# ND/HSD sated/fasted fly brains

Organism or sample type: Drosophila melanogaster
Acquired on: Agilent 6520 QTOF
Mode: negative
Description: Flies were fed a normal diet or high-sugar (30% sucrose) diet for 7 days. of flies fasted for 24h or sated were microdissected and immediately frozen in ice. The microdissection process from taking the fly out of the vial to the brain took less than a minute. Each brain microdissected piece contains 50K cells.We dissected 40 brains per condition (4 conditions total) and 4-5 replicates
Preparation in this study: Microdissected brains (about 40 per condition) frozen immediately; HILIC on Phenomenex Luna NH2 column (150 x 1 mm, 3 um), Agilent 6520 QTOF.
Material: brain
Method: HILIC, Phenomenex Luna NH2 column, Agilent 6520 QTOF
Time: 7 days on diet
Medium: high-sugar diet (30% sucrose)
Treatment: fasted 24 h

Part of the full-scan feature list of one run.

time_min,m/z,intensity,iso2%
18.78,365.986,6.4e2,-
18.81,177.042,7.1e2,-
18.81,170.044,6.4e2,-
18.83,504.077,1.0e3,-
18.83,283.265,7.8e2,-
18.84,70.031,9.1e2,-
18.84,175.161,7.3e2,-
18.84,385.961,6.8e2,-
18.86,369.986,1.2e3,-
18.86,374.002,8.8e2,-
18.88,387.043,2.0e3,-
18.88,59.015,1.7e3,-
18.88,278.017,7.3e2,-
18.88,218.004,6.7e2,-
18.88,233.981,6.3e2,-
18.89,58.031,8.3e2,-
18.91,115.074,7.7e2,-
18.91,186.973,6.7e2,-
18.93,171.137,7.8e2,-
18.94,300.050,7.5e2,-
18.94,152.931,6.3e2,-
18.96,425.984,8.1e2,-
18.98,503.961,1.3e3,-
19.03,306.094,1.6e3,-
19.03,337.914,1.4e3,-
19.03,214.930,6.4e2,-
19.04,329.046,2.1e3,-
19.04,71.027,1.3e3,-
19.04,691.983,9.7e2,-
19.04,358.895,8.6e2,-
19.04,257.941,8.2e2,-
19.04,392.958,7.4e2,-
19.06,234.935,1.4e3,-
19.06,233.941,1.2e3,-
19.06,395.883,1.0e3,-
19.06,192.916,9.7e2,-
19.06,352.874,8.4e2,-
19.06,114.940,7.7e2,-
19.06,238.006,7.4e2,-
19.06,122.046,7.3e2,-
